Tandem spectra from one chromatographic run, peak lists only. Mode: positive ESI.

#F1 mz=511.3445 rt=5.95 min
strong (>30%): 438.2757
medium (5-30%): 52.0120 137.0822 150.1018 181.0052 201.1037 216.9846 220.1731 251.0987 275.0804 291.1215 304.2266 305.2276 319.1826 367.2069 439.2800 440.2794 443.1402

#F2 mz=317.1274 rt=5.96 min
strong (>30%): 113.0703 123.0842 163.1123 172.0022 195.1347 198.9995 203.1019 221.1138 259.1290 261.1451
medium (5-30%): 98.9722 99.0766 113.0555 131.9529 156.8840 157.0684 164.1141 202.0819

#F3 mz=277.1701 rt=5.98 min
strong (>30%): 98.9736 149.0232 158.0118 159.0179 176.0233
medium (5-30%): 119.0860 129.0744 132.9553 138.9582 145.1085 150.0247 153.0938 163.1134 169.0831 179.0150 185.9804 219.1723 253.1067

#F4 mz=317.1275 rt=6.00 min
strong (>30%): 104.0039 111.1185 139.9798 153.1208 169.0918 183.0250 183.0577 198.9996 203.1013 204.1048 207.0019 215.0984 233.1054 245.0768 259.1321 261.0746 261.1478 262.0780

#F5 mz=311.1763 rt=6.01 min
strong (>30%): 149.0235
medium (5-30%): 121.0282 150.0261 175.0743 176.0789 209.1205
weak (<5%): 111.0429 123.0775 141.1114 203.0683

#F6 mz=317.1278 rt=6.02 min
strong (>30%): 91.0549 106.0840 107.0540 109.0633 112.9900 115.9731 144.9621 149.0245 154.9721 163.1298 197.1206 201.1164 216.0163 232.0964 237.1986 239.1566 255.1739 263.1901

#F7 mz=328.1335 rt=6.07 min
strong (>30%): 98.9832
medium (5-30%): 57.9757 112.1102 130.9839 152.1480 177.0911 178.9192 182.0046 190.9848 207.1366 209.9336 219.1401 225.9482 229.0224 269.1041 287.1158 290.2139 294.1945

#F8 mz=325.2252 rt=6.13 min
strong (>30%): 64.8910 78.0148 98.9801 110.0708 111.0411 132.9073 135.1220 137.0847 147.1153 149.0246 153.0898 175.0252 183.0628 195.0933 199.0770 210.1354 250.1293 278.2228

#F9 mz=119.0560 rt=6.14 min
strong (>30%): 119.0598
medium (5-30%): 92.0463 93.0507 97.9890 114.9773 116.0138

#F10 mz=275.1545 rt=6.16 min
strong (>30%): 98.9744 116.9265 116.9868 123.0775 142.9603 158.0114 159.0800 160.9378 172.9812 173.9850 178.0612 185.0544 187.1269 191.9691 219.1315 237.1498 247.1662 273.1643

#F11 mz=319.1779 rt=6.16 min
strong (>30%): 190.9905 203.1019 261.1451
medium (5-30%): 87.0578 111.1145 143.0673 151.1099 156.9640 163.1096 172.9766 180.9330 201.0573 202.1302 218.1582 260.9529 262.1411 275.1996 280.0969

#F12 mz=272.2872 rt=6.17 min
strong (>30%): 119.0848
medium (5-30%): 91.0524 120.0888 135.1036 157.0806 172.9784 195.1389
weak (<5%): 137.0941 140.0389 173.9682 192.9854 200.1391 218.1230 234.1582

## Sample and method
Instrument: impact
Material: sea spray aerosol
Extract: aerosol headspace collection
Method: injection 10 uL
Study: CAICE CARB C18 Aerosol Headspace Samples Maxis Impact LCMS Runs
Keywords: CAICE
